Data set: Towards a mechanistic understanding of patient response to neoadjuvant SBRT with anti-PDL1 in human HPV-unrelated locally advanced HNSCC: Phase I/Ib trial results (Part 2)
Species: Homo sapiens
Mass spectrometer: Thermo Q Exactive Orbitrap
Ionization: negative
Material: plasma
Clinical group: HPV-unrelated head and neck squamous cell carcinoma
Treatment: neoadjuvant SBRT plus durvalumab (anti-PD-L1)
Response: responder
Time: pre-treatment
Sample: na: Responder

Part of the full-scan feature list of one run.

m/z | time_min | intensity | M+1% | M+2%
174.955 | 0.36 | 1.3e6 | 3 | 1
347.003 | 0.55 | 8.5e6 | - | -
348.998 | 0.55 | 2.9e6 | 15 | 15
173.995 | 0.55 | 1.4e6 | - | -
313.065 | 0.55 | 4.7e5 | - | -
344.005 | 0.55 | 4.1e5 | - | -
677.040 | 0.55 | 3.4e5 | 66 | 50
348.000 | 0.56 | 5.8e6 | - | -
639.094 | 0.56 | 1.3e6 | - | -
640.092 | 0.56 | 1.0e6 | 58 | 14
114.055 | 0.56 | 4.6e5 | - | -
391.009 | 0.56 | 4.2e5 | 19 | -
96.958 | 0.56 | 3.5e5 | - | -
302.005 | 0.56 | 2.5e5 | - | -
931.185 | 0.56 | 2.4e5 | 83 | 59
970.130 | 0.56 | 2.0e5 | 57 | -
100.998 | 0.57 | 7.8e5 | - | -
123.543 | 0.57 | 2.3e6 | - | -
101.047 | 0.57 | 1.5e6 | - | -
173.496 | 0.57 | 1.3e6 | - | -
636.085 | 0.57 | 6.3e5 | 28 | -
224.072 | 0.57 | 4.2e5 | - | -
173.499 | 0.57 | 3.6e5 | - | -
449.152 | 0.58 | 2.5e5 | - | -
132.029 | 0.59 | 1.5e6 | - | -
86.023 | 0.59 | 1.4e6 | - | -
101.047 | 0.59 | 2.2e6 | - | -
897.233 | 0.60 | 4.9e5 | 34 | -
129.066 | 0.60 | 2.9e5 | - | -
290.675 | 0.60 | 2.8e5 | - | -
291.083 | 0.60 | 1.2e9 | 11 | 2
583.174 | 0.60 | 1.2e7 | 22 | 6
273.073 | 0.60 | 2.8e6 | 14 | -
913.212 | 0.60 | 2.5e6 | 43 | -
157.097 | 0.60 | 2.4e6 | 10 | -
88.039 | 0.60 | 1.0e6 | - | -
203.103 | 0.60 | 8.9e5 | - | -
75.007 | 0.60 | 7.3e5 | - | -
290.671 | 0.60 | 5.0e5 | - | -
217.082 | 0.60 | 4.4e5 | - | -
228.075 | 0.60 | 3.6e5 | - | -
581.158 | 0.60 | 2.5e5 | - | -
164.010 | 0.61 | 4.0e8 | 11 | -
145.037 | 0.61 | 2.3e8 | 1 | -
123.042 | 0.61 | 7.9e7 | 1 | -
145.538 | 0.61 | 2.5e7 | 1 | -
96.959 | 0.61 | 1.8e7 | - | -
389.050 | 0.61 | 1.6e7 | 11 | 4
143.081 | 0.61 | 1.3e7 | 5 | 2
166.007 | 0.61 | 8.6e6 | 10 | -
187.071 | 0.61 | 8.5e6 | 6 | -
284.033 | 0.61 | 7.8e6 | 8 | -
261.073 | 0.61 | 7.2e6 | 11 | -
123.543 | 0.61 | 7.1e6 | - | -
621.121 | 0.61 | 5.5e6 | 23 | 8
172.997 | 0.61 | 5.1e6 | - | -
272.065 | 0.61 | 4.3e6 | - | -
114.055 | 0.61 | 4.3e6 | 5 | -
101.047 | 0.61 | 4.2e6 | - | -
158.105 | 0.61 | 3.4e6 | 7 | -
190.035 | 0.61 | 3.1e6 | - | -
86.023 | 0.61 | 2.9e6 | - | -
201.087 | 0.61 | 2.9e6 | 7 | -
132.029 | 0.61 | 2.9e6 | - | -
112.936 | 0.61 | 2.5e6 | - | -
164.509 | 0.61 | 2.3e6 | - | -
116.034 | 0.61 | 2.1e6 | - | -
158.045 | 0.61 | 2.0e6 | - | -
605.142 | 0.61 | 2.0e6 | 34 | 21
165.008 | 0.61 | 1.9e6 | 16 | -
88.039 | 0.61 | 1.8e6 | - | -
405.028 | 0.61 | 1.7e6 | - | -
202.095 | 0.61 | 1.5e6 | 13 | -
289.068 | 0.61 | 1.4e6 | - | -
159.113 | 0.61 | 1.3e6 | - | -
268.055 | 0.61 | 1.2e6 | - | -
100.039 | 0.61 | 1.2e6 | - | -
951.158 | 0.61 | 1.1e6 | 27 | -
351.998 | 0.61 | 9.6e5 | - | -
305.098 | 0.61 | 9.6e5 | - | -
935.182 | 0.61 | 8.2e5 | 54 | 32
477.076 | 0.61 | 7.9e5 | - | -
98.954 | 0.61 | 7.0e5 | - | -
254.993 | 0.61 | 6.7e5 | - | -
330.095 | 0.61 | 5.7e5 | - | -
171.076 | 0.61 | 5.5e5 | - | -
257.021 | 0.61 | 5.1e5 | - | -
353.010 | 0.61 | 4.6e5 | - | -
101.548 | 0.61 | 4.6e5 | - | -
291.498 | 0.61 | 4.4e5 | - | -
283.025 | 0.61 | 4.4e5 | - | -
228.990 | 0.61 | 4.3e5 | - | -
245.077 | 0.61 | 4.3e5 | - | -
87.030 | 0.61 | 4.2e5 | - | -
246.085 | 0.61 | 4.0e5 | - | -
353.995 | 0.61 | 4.0e5 | - | -
72.992 | 0.61 | 4.0e5 | - | -
189.087 | 0.61 | 3.9e5 | - | -
175.994 | 0.61 | 3.9e5 | - | -
172.024 | 0.61 | 3.8e5 | - | -
94.039 | 0.61 | 3.8e5 | - | -
130.050 | 0.61 | 3.7e5 | - | -
269.009 | 0.61 | 3.7e5 | - | -
256.001 | 0.61 | 3.6e5 | - | -
202.002 | 0.61 | 3.0e5 | - | -
88.036 | 0.61 | 2.4e5 | - | -
152.045 | 0.61 | 2.4e5 | - | -
260.011 | 0.61 | 2.3e5 | - | -
174.994 | 0.61 | 2.0e5 | - | -
169.061 | 0.61 | 1.9e5 | - | -
329.030 | 0.61 | 8.9e7 | 10 | 2
156.022 | 0.61 | 4.8e7 | 12 | -
313.053 | 0.61 | 4.7e7 | 19 | 13
191.019 | 0.61 | 3.7e7 | 7 | 1
215.067 | 0.61 | 1.6e7 | 8 | -
157.020 | 0.61 | 6.9e6 | - | -
247.093 | 0.61 | 5.9e6 | 8 | -
233.077 | 0.61 | 5.4e6 | 8 | -
333.023 | 0.61 | 1.8e6 | - | -
174.040 | 0.61 | 1.5e6 | - | -
659.068 | 0.61 | 1.4e6 | - | -
352.997 | 0.61 | 1.4e6 | - | -
184.985 | 0.61 | 1.2e6 | - | -
329.532 | 0.61 | 1.2e6 | - | -
238.834 | 0.61 | 1.2e6 | - | -
111.007 | 0.61 | 1.1e6 | - | -
354.993 | 0.61 | 8.4e5 | - | -
643.089 | 0.61 | 8.1e5 | 47 | -
168.005 | 0.61 | 6.9e5 | - | -
258.016 | 0.61 | 5.7e5 | - | -
305.068 | 0.61 | 5.4e5 | - | -
157.522 | 0.61 | 5.4e5 | - | -
356.993 | 0.61 | 5.0e5 | - | -
183.516 | 0.61 | 4.6e5 | - | -
240.042 | 0.61 | 3.8e5 | - | -
212.065 | 0.61 | 2.6e5 | - | -
197.000 | 0.61 | 2.4e5 | - | -
133.013 | 0.62 | 5.2e6 | 4 | -
173.008 | 0.62 | 1.1e6 | - | -
101.023 | 0.62 | 1.1e6 | - | -
129.018 | 0.62 | 6.8e5 | - | -
482.102 | 0.62 | 4.6e5 | - | -
229.082 | 0.62 | 4.1e5 | - | -
147.029 | 0.62 | 4.0e5 | - | -
115.002 | 0.62 | 3.9e5 | - | -
85.028 | 0.62 | 3.6e5 | - | -
114.931 | 0.62 | 2.4e5 | - | -
78.957 | 0.63 | 8.3e6 | - | -
247.039 | 0.63 | 8.5e5 | - | -
425.081 | 0.63 | 4.7e5 | - | -
98.972 | 0.63 | 3.9e5 | - | -
102.055 | 0.63 | 2.8e5 | - | -
96.968 | 0.63 | 5.3e7 | - | -
146.045 | 0.63 | 1.9e7 | 5 | -
313.065 | 0.63 | 1.1e7 | 10 | -
132.945 | 0.63 | 6.6e6 | - | -
132.029 | 0.63 | 6.4e6 | 3 | -
179.055 | 0.63 | 3.7e6 | - | -
335.047 | 0.63 | 3.5e6 | - | -
351.012 | 0.63 | 3.1e6 | - | -
134.893 | 0.63 | 2.6e6 | - | -
135.029 | 0.63 | 2.5e6 | - | -
134.942 | 0.63 | 2.2e6 | - | -
195.050 | 0.63 | 2.0e6 | - | -
296.038 | 0.63 | 1.7e6 | - | -
117.018 | 0.63 | 1.6e6 | - | -
196.842 | 0.63 | 1.2e6 | - | -
203.067 | 0.63 | 1.2e6 | - | -
105.018 | 0.63 | 1.1e6 | - | -
149.044 | 0.63 | 1.1e6 | - | -
393.006 | 0.63 | 9.5e5 | - | -
274.887 | 0.63 | 9.2e5 | - | -
204.004 | 0.63 | 8.4e5 | - | -
335.035 | 0.63 | 8.1e5 | - | -
136.890 | 0.63 | 7.9e5 | - | -
164.955 | 0.63 | 7.4e5 | - | -
165.039 | 0.63 | 7.1e5 | - | -
408.970 | 0.63 | 7.0e5 | - | -
198.839 | 0.63 | 6.3e5 | - | -
193.035 | 0.63 | 5.6e5 | - | -
274.105 | 0.63 | 5.5e5 | - | -
357.029 | 0.63 | 5.0e5 | - | -
112.039 | 0.63 | 4.8e5 | - | -
256.990 | 0.63 | 4.1e5 | - | -
168.027 | 0.63 | 3.2e5 | - | -
368.985 | 0.63 | 2.6e5 | - | -
426.022 | 0.63 | 2.5e5 | - | -
154.011 | 0.63 | 2.4e5 | - | -
177.039 | 0.63 | 2.3e5 | - | -
154.927 | 0.64 | 6.3e6 | - | -
288.778 | 0.64 | 3.9e6 | - | -
156.924 | 0.64 | 1.9e6 | - | -
212.886 | 0.64 | 1.8e6 | - | -
234.868 | 0.64 | 9.2e5 | - | -
328.757 | 0.64 | 8.6e5 | - | -
236.865 | 0.64 | 5.7e5 | - | -
136.916 | 0.64 | 5.3e5 | - | -
294.824 | 0.64 | 3.8e5 | - | -
92.927 | 0.64 | 4.3e7 | - | -
94.924 | 0.64 | 3.0e7 | - | -
343.995 | 0.64 | 1.1e7 | 11 | 2
268.801 | 0.64 | 5.5e6 | - | -
270.798 | 0.64 | 3.6e6 | - | -
266.804 | 0.64 | 3.5e6 | - | -
150.885 | 0.64 | 3.4e6 | - | -
152.883 | 0.64 | 3.4e6 | - | -
108.901 | 0.64 | 3.3e6 | - | -
284.775 | 0.64 | 2.4e6 | - | -
110.898 | 0.64 | 2.2e6 | - | -
210.842 | 0.64 | 2.0e6 | - | -
208.845 | 0.64 | 1.5e6 | - | -
286.772 | 0.64 | 1.5e6 | - | -
282.778 | 0.64 | 1.5e6 | - | -
290.775 | 0.64 | 1.2e6 | - | -
272.795 | 0.64 | 1.2e6 | - | -
154.880 | 0.64 | 1.0e6 | - | -
212.839 | 0.64 | 1.0e6 | - | -
342.000 | 0.64 | 6.9e5 | - | -
224.819 | 0.64 | 4.4e5 | - | -
220.870 | 0.64 | 3.8e5 | - | -
119.034 | 0.64 | 3.0e5 | - | -
215.032 | 0.64 | 2.9e5 | - | -
401.953 | 0.64 | 1.9e5 | - | -
146.982 | 0.65 | 3.4e7 | 3 | 33
162.956 | 0.65 | 1.2e6 | - | -
187.041 | 0.65 | 1.1e6 | - | -
204.941 | 0.65 | 8.2e5 | - | -
80.915 | 0.65 | 7.1e5 | - | -
272.929 | 0.65 | 5.0e5 | - | -
218.873 | 0.65 | 4.8e5 | - | -
208.983 | 0.65 | 3.4e5 | - | -
160.914 | 0.65 | 3.0e5 | - | -
242.918 | 0.65 | 2.5e5 | - | -
302.874 | 0.65 | 2.4e5 | - | -
300.877 | 0.65 | 2.2e5 | - | -
162.911 | 0.65 | 2.1e5 | - | -
232.889 | 0.65 | 2.0e5 | - | -
89.023 | 0.65 | 2.7e8 | 3 | 1
201.037 | 0.65 | 4.7e7 | 6 | -
128.034 | 0.65 | 8.9e6 | 4 | -
102.955 | 0.65 | 7.8e6 | - | -
116.971 | 0.65 | 7.7e6 | 2 | 34
104.952 | 0.65 | 2.6e6 | - | -
217.011 | 0.65 | 1.2e6 | - | -
240.049 | 0.65 | 1.0e6 | - | -
185.993 | 0.65 | 8.6e5 | - | -
78.917 | 0.65 | 6.6e5 | - | -
203.020 | 0.65 | 6.6e5 | - | -
283.041 | 0.65 | 4.2e5 | - | -
214.970 | 0.65 | 4.1e5 | - | -
118.929 | 0.65 | 4.0e5 | - | -
296.973 | 0.65 | 3.9e5 | - | -
282.958 | 0.65 | 3.7e5 | - | -
215.028 | 0.65 | 3.6e5 | - | -
228.902 | 0.65 | 3.4e5 | - | -
216.048 | 0.65 | 3.3e5 | - | -
228.986 | 0.65 | 3.1e5 | - | -
71.012 | 0.65 | 2.6e5 | - | -
181.965 | 0.65 | 2.2e5 | - | -
236.021 | 0.65 | 2.2e5 | - | -
324.921 | 0.65 | 2.0e5 | - | -
161.993 | 0.65 | 2.0e5 | - | -
205.017 | 0.65 | 2.0e5 | - | -
157.011 | 0.66 | 1.3e7 | 4 | -
171.026 | 0.66 | 1.1e7 | 6 | 1
199.022 | 0.66 | 5.7e6 | - | -
124.006 | 0.66 | 3.9e6 | - | -
144.966 | 0.66 | 1.7e6 | - | -
200.053 | 0.66 | 8.7e5 | - | -
321.018 | 0.66 | 8.6e5 | - | -
239.015 | 0.66 | 7.4e5 | - | -
253.030 | 0.66 | 7.4e5 | - | -
335.034 | 0.66 | 7.0e5 | - | -
257.075 | 0.66 | 6.2e5 | - | -
104.034 | 0.66 | 5.4e5 | - | -
197.006 | 0.66 | 5.2e5 | - | -
230.064 | 0.66 | 5.1e5 | - | -
280.979 | 0.66 | 4.3e5 | - | -
172.985 | 0.66 | 4.3e5 | - | -
403.021 | 0.66 | 4.1e5 | - | -
145.998 | 0.66 | 3.7e5 | - | -
196.022 | 0.66 | 3.6e5 | - | -
210.038 | 0.66 | 3.2e5 | - | -
224.999 | 0.66 | 3.2e5 | - | -
184.959 | 0.66 | 2.9e5 | - | -
158.006 | 0.66 | 2.9e5 | - | -
176.009 | 0.66 | 2.4e5 | - | -
131.045 | 0.66 | 2.4e5 | - | -
87.007 | 0.66 | 4.8e7 | 3 | -
167.020 | 0.66 | 3.2e7 | 5 | -
145.061 | 0.66 | 5.4e6 | 5 | -
169.011 | 0.66 | 2.8e6 | - | -
154.995 | 0.66 | 2.8e6 | - | -
88.039 | 0.66 | 2.4e6 | - | -
118.050 | 0.66 | 1.2e6 | - | -
156.027 | 0.66 | 8.3e5 | - | -
170.042 | 0.66 | 7.7e5 | - | -
213.049 | 0.66 | 7.4e5 | - | -
74.023 | 0.66 | 6.9e5 | - | -
186.037 | 0.66 | 6.9e5 | - | -
227.064 | 0.66 | 6.5e5 | - | -
131.081 | 0.66 | 6.0e5 | - | -
178.972 | 0.66 | 5.5e5 | - | -
266.963 | 0.66 | 5.3e5 | - | -
164.956 | 0.66 | 4.5e5 | - | -
307.002 | 0.66 | 4.5e5 | - | -
185.042 | 0.66 | 4.1e5 | - | -
168.017 | 0.66 | 4.0e5 | - | -
187.001 | 0.66 | 3.9e5 | - | -
235.008 | 0.66 | 3.9e5 | - | -
348.966 | 0.66 | 3.8e5 | - | -
249.024 | 0.66 | 3.7e5 | - | -
252.947 | 0.66 | 3.6e5 | - | -
115.050 | 0.66 | 3.3e5 | - | -
319.002 | 0.66 | 2.9e5 | - | -
362.981 | 0.66 | 2.9e5 | - | -
174.087 | 0.66 | 2.9e5 | - | -
389.005 | 0.66 | 2.9e5 | - | -
364.940 | 0.66 | 2.7e5 | - | -
334.950 | 0.66 | 2.7e5 | - | -
251.015 | 0.66 | 2.5e5 | - | -
183.015 | 0.66 | 2.3e5 | - | -
378.956 | 0.66 | 2.2e5 | - | -
282.937 | 0.66 | 2.1e5 | - | -
236.999 | 0.66 | 2.0e5 | - | -
238.931 | 0.66 | 2.0e5 | - | -
418.996 | 0.66 | 2.0e5 | - | -
136.050 | 0.66 | 2.0e5 | - | -
141.016 | 0.67 | 2.5e7 | 4 | 1
127.000 | 0.67 | 2.0e7 | 3 | 1
103.039 | 0.67 | 4.0e6 | 4 | -
291.007 | 0.67 | 2.4e6 | 7 | -
209.004 | 0.67 | 2.0e6 | 5 | -
156.990 | 0.67 | 2.0e6 | - | -
223.019 | 0.67 | 1.8e6 | - | -
305.023 | 0.67 | 1.7e6 | 9 | -
154.061 | 0.67 | 1.6e6 | 6 | -
358.995 | 0.67 | 1.2e6 | - | -
373.011 | 0.67 | 1.1e6 | 9 | -
306.981 | 0.67 | 9.0e5 | - | -
181.071 | 0.67 | 8.9e5 | - | -
387.026 | 0.67 | 6.8e5 | - | -
320.997 | 0.67 | 6.4e5 | 10 | -
403.000 | 0.67 | 4.7e5 | - | -
470.987 | 0.67 | 4.3e5 | - | -
455.014 | 0.67 | 3.5e5 | - | -
552.991 | 0.67 | 2.3e5 | - | -
469.029 | 0.67 | 2.0e5 | - | -
222.049 | 0.67 | 2.0e5 | - | -
102.055 | 0.67 | 2.0e5 | - | -
523.001 | 0.67 | 2.0e5 | - | -
388.985 | 0.67 | 7.5e5 | - | -
346.056 | 0.67 | 3.3e5 | - | -
139.983 | 0.67 | 2.7e5 | - | -
114.055 | 0.68 | 3.8e6 | - | -
197.031 | 0.68 | 1.5e6 | - | -
209.066 | 0.68 | 1.5e6 | - | -
223.082 | 0.68 | 1.4e6 | 9 | -
182.043 | 0.68 | 9.0e5 | - | -
196.058 | 0.68 | 8.1e5 | - | -
101.023 | 0.68 | 5.5e5 | - | -
163.060 | 0.68 | 4.3e5 | - | -
253.093 | 0.68 | 2.6e5 | - | -
146.081 | 0.68 | 1.9e5 | - | -
129.054 | 0.69 | 9.5e6 | - | -
130.086 | 0.69 | 7.4e6 | 7 | -
116.070 | 0.69 | 7.3e6 | - | -
180.066 | 0.69 | 3.6e6 | - | -
117.054 | 0.69 | 2.7e6 | - | -
115.039 | 0.69 | 2.6e6 | - | -
198.074 | 0.69 | 2.4e6 | - | -
184.058 | 0.69 | 1.7e6 | - | -
225.059 | 0.69 | 8.2e5 | - | -
121.028 | 0.69 | 4.1e5 | - | -
232.059 | 0.69 | 3.4e5 | - | -
173.994 | 0.69 | 3.1e5 | - | -
164.071 | 0.69 | 1.6e6 | 8 | -
276.992 | 0.71 | 2.0e6 | - | -
203.082 | 0.71 | 4.2e5 | 11 | -
440.998 | 0.71 | 4.1e5 | 10 | -
538.975 | 0.71 | 3.5e5 | - | -
238.994 | 0.71 | 2.6e5 | - | -
554.949 | 0.71 | 2.6e5 | 17 | -
322.955 | 0.71 | 2.3e5 | - | -
374.969 | 0.71 | 9.5e5 | 6 | -
344.979 | 0.71 | 8.7e5 | 9 | -
456.972 | 0.71 | 4.8e5 | 9 | -
442.956 | 0.71 | 4.5e5 | 9 | 7
390.943 | 0.71 | 3.4e5 | 8 | 14
524.959 | 0.71 | 3.2e5 | 11 | -
426.982 | 0.71 | 3.2e5 | 10 | -
404.958 | 0.71 | 3.1e5 | 9 | 19
472.946 | 0.71 | 2.8e5 | 12 | 12
458.930 | 0.71 | 2.6e5 | - | -
510.943 | 0.71 | 2.5e5 | 13 | -
213.085 | 0.71 | 2.5e5 | - | -
540.933 | 0.71 | 2.5e5 | - | -
526.917 | 0.71 | 2.1e5 | - | -
486.961 | 0.71 | 2.1e5 | - | -
194.988 | 0.72 | 1.3e6 | 5 | -
